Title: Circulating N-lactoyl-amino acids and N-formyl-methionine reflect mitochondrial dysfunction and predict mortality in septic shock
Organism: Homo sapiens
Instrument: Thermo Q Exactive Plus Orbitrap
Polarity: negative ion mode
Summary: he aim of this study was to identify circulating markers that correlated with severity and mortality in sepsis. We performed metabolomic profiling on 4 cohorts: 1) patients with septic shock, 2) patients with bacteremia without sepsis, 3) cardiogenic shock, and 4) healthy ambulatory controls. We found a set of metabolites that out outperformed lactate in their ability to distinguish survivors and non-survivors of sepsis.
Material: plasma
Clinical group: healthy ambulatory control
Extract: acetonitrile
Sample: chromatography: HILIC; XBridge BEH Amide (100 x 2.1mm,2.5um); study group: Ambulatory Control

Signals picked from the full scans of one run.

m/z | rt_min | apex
130.957 | 3.97 | 1.1e5
342.734 | 3.97 | 9.5e4
384.718 | 3.97 | 9.2e4
175.001 | 3.97 | 7.8e4
273.092 | 3.97 | 7.2e4
329.153 | 3.97 | 6.1e4
446.671 | 3.97 | 6.0e4
321.148 | 3.97 | 5.5e4
244.083 | 3.97 | 4.0e4
168.836 | 3.97 | 3.9e4
131.071 | 3.99 | 5.3e5
98.967 | 3.99 | 3.1e5
232.976 | 3.99 | 2.1e5
187.061 | 3.99 | 1.1e5
195.041 | 3.99 | 1.1e5
132.954 | 3.99 | 5.9e4
143.021 | 3.99 | 3.6e4
154.051 | 3.99 | 3.4e4
443.156 | 4.01 | 2.1e5
127.001 | 4.01 | 7.8e4
109.041 | 4.01 | 7.7e4
164.039 | 4.01 | 7.4e4
133.051 | 4.03 | 6.9e5
215.068 | 4.03 | 3.1e5
209.046 | 4.03 | 2.3e5
209.013 | 4.03 | 2.0e5
182.032 | 4.03 | 1.7e5
393.050 | 4.03 | 1.5e5
185.022 | 4.03 | 1.3e5
276.109 | 4.03 | 9.6e4
254.034 | 4.03 | 8.9e4
171.078 | 4.03 | 7.4e4
106.041 | 4.03 | 5.6e4
539.250 | 4.05 | 6.8e5
165.019 | 4.05 | 5.4e5
188.056 | 4.05 | 5.2e5
391.034 | 4.05 | 4.8e5
227.104 | 4.05 | 3.8e5
147.030 | 4.05 | 3.0e5
243.018 | 4.05 | 2.8e5
413.016 | 4.05 | 2.2e5
515.241 | 4.05 | 2.1e5
308.078 | 4.05 | 1.9e5
371.105 | 4.05 | 1.5e5
142.066 | 4.05 | 1.4e5
436.914 | 4.05 | 1.2e5
285.086 | 4.05 | 1.1e5
231.077 | 4.05 | 1.0e5
319.067 | 4.05 | 9.7e4
319.000 | 4.07 | 5.6e5
397.088 | 4.07 | 5.0e5
98.949 | 4.07 | 4.6e5
116.050 | 4.07 | 4.3e5
277.015 | 4.07 | 3.8e5
400.098 | 4.07 | 3.4e5
378.956 | 4.07 | 3.3e5
216.981 | 4.07 | 3.3e5
487.113 | 4.07 | 2.9e5
140.913 | 4.07 | 2.4e5
247.063 | 4.07 | 2.4e5
220.976 | 4.07 | 2.2e5
289.037 | 4.07 | 2.1e5
235.045 | 4.07 | 1.9e5
192.998 | 4.07 | 1.6e5
303.012 | 4.07 | 1.6e5
204.080 | 4.07 | 1.5e5
367.105 | 4.07 | 9.2e4
392.933 | 4.07 | 7.7e4
260.082 | 4.09 | 7.1e5
87.045 | 4.09 | 6.8e5
131.035 | 4.09 | 6.7e5
270.975 | 4.09 | 5.5e5
291.996 | 4.09 | 4.8e5
174.037 | 4.09 | 4.4e5
190.059 | 4.09 | 3.9e5
273.986 | 4.09 | 3.5e5
320.997 | 4.09 | 3.5e5
89.014 | 4.09 | 3.4e5
276.077 | 4.09 | 3.4e5
283.030 | 4.09 | 3.0e5
376.958 | 4.09 | 2.9e5
212.075 | 4.09 | 2.6e5
289.986 | 4.09 | 1.7e5
351.110 | 4.09 | 1.5e5
190.138 | 4.09 | 1.4e5
434.917 | 4.09 | 1.4e5
279.012 | 4.09 | 1.3e5
291.000 | 4.09 | 1.3e5
274.003 | 4.09 | 1.3e5
269.979 | 4.09 | 1.3e5
272.989 | 4.09 | 1.2e5
334.974 | 4.09 | 1.1e5
196.008 | 4.09 | 1.1e5
336.971 | 4.09 | 9.3e4
394.930 | 4.09 | 7.6e4
71.014 | 4.11 | 6.3e5
360.077 | 4.11 | 5.3e5
74.024 | 4.11 | 5.2e5
93.039 | 4.11 | 5.1e5
263.093 | 4.11 | 4.5e5
114.024 | 4.11 | 2.7e5
425.147 | 4.11 | 2.7e5
149.993 | 4.11 | 2.4e5
359.080 | 4.11 | 1.9e5
196.048 | 4.11 | 1.8e5
117.034 | 4.11 | 1.7e5
147.066 | 4.11 | 1.5e5
156.012 | 4.11 | 1.4e5
125.001 | 4.11 | 1.3e5
283.012 | 4.11 | 1.2e5
438.911 | 4.11 | 1.1e5
339.056 | 4.11 | 1.1e5
253.093 | 4.13 | 7.2e5
227.032 | 4.13 | 6.7e5
207.058 | 4.13 | 4.4e5
256.103 | 4.13 | 4.4e5
185.076 | 4.13 | 4.0e5
296.043 | 4.13 | 4.0e5
206.067 | 4.13 | 3.1e5
356.070 | 4.13 | 2.8e5
287.990 | 4.13 | 2.4e5
279.087 | 4.13 | 2.4e5
195.066 | 4.13 | 2.1e5
176.002 | 4.13 | 2.0e5
165.069 | 4.13 | 1.6e5
220.022 | 4.13 | 1.3e5
148.980 | 4.13 | 1.0e5
151.990 | 4.13 | 1.0e5
399.113 | 4.13 | 6.0e4
118.031 | 4.15 | 6.9e5
147.045 | 4.15 | 6.8e5
171.027 | 4.15 | 6.5e5
207.077 | 4.15 | 3.4e5
144.045 | 4.15 | 1.8e5
428.157 | 4.15 | 1.5e5
196.082 | 4.15 | 1.4e5
99.020 | 4.15 | 1.2e5
286.772 | 4.15 | 1.2e5
143.071 | 4.15 | 1.2e5
328.152 | 4.15 | 9.3e4
202.068 | 4.17 | 3.9e5
146.983 | 4.17 | 3.6e5
117.056 | 4.17 | 2.7e5
205.078 | 4.17 | 2.6e5
215.054 | 4.17 | 1.9e5
250.987 | 4.17 | 1.8e5
92.026 | 4.17 | 1.6e5
160.040 | 4.17 | 1.4e5
218.064 | 4.17 | 1.3e5
222.030 | 4.17 | 1.3e5
217.012 | 4.17 | 9.3e4
217.080 | 4.19 | 9.3e4
171.103 | 4.19 | 5.4e4
391.021 | 4.19 | 4.9e4
115.921 | 4.21 | 7.6e4
334.043 | 4.21 | 6.3e4
133.051 | 4.23 | 5.5e5
266.804 | 4.23 | 2.8e5
221.006 | 4.23 | 2.6e5
99.009 | 4.23 | 2.5e5
287.058 | 4.23 | 2.4e5
146.966 | 4.23 | 2.2e5
215.073 | 4.23 | 1.8e5
290.068 | 4.23 | 1.8e5
174.017 | 4.23 | 1.6e5
167.932 | 4.23 | 1.5e5
293.014 | 4.23 | 9.0e4
331.033 | 4.23 | 8.4e4
137.892 | 4.23 | 8.3e4
209.934 | 4.23 | 8.0e4
100.946 | 4.23 | 6.9e4
132.027 | 4.23 | 5.9e4
181.000 | 4.23 | 5.5e4
154.062 | 4.23 | 4.9e4
97.030 | 4.23 | 4.6e4
178.051 | 4.23 | 4.1e4
140.035 | 4.23 | 3.8e4
195.811 | 4.25 | 7.4e5
268.801 | 4.25 | 4.7e5
212.090 | 4.25 | 4.6e5
199.805 | 4.25 | 4.6e5
119.947 | 4.25 | 4.6e5
194.906 | 4.25 | 4.6e5
116.072 | 4.25 | 4.0e5
158.082 | 4.25 | 4.0e5
190.072 | 4.25 | 3.6e5
89.022 | 4.25 | 3.4e5
210.932 | 4.25 | 3.4e5
270.798 | 4.25 | 2.9e5
173.057 | 4.25 | 2.8e5
330.919 | 4.25 | 2.7e5
121.944 | 4.25 | 2.0e5
254.016 | 4.25 | 1.9e5
186.077 | 4.25 | 1.8e5
328.757 | 4.25 | 1.6e5
159.077 | 4.25 | 1.6e5
312.909 | 4.25 | 1.5e5
250.981 | 4.25 | 1.3e5
326.760 | 4.25 | 1.3e5
222.992 | 4.25 | 1.2e5
